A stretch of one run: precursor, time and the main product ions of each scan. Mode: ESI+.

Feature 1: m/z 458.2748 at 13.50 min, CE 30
56.296 39
63.861 33
69.973 34
70.824 38
88.112 100
115.653 39
223.954 36

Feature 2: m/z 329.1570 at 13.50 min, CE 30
50.231 79
60.450 100
63.500 99
68.617 80
81.899 90
131.548 74
170.231 88
174.881 87

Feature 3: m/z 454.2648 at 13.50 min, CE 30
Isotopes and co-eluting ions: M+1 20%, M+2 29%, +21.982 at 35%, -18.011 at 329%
59.060 54
77.941 51
88.112 100
96.013 51
363.762 60

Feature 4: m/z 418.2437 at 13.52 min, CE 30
59.060 31
74.096 51
88.112 100
123.080 32
191.967 45
349.682 28

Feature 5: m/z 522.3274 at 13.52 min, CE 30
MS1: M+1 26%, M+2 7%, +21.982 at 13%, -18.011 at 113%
88.112 100
349.460 46
353.646 43

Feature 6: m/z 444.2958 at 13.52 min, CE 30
74.097 30
77.056 33
88.112 100
107.899 32

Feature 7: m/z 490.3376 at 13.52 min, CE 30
59.060 35
88.112 100
159.027 17
321.215 16

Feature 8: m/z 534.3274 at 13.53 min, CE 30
59.060 54
63.969 53
88.112 100
120.882 56
160.911 54

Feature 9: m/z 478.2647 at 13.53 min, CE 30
52.985 6
57.607 7
64.508 7
68.370 6
73.202 7
88.112 100
95.608 7
331.974 7

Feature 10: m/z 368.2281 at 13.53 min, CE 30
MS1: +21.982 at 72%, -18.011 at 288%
63.610 96
68.790 87
118.026 100
278.283 85

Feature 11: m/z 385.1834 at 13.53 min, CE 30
59.060 46
88.113 51
97.065 100
109.065 77
123.042 50

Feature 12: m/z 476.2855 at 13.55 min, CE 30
59.060 56
74.096 63
88.112 100
97.064 41
146.897 42

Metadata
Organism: Caenorhabditis elegans
Instrument: Thermo Orbitrap ID-X Tribrid
Study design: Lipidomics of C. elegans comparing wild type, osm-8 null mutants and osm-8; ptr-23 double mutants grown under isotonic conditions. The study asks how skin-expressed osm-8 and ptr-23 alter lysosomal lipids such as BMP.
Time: day 1 adult
Genotype: osm-8(dr170) mutant
Material: whole worms (day 1 adults)
Method: positive mode lipidomics, C18
Medium: NGM plates with OP50, 51 mM NaCl
Dataset: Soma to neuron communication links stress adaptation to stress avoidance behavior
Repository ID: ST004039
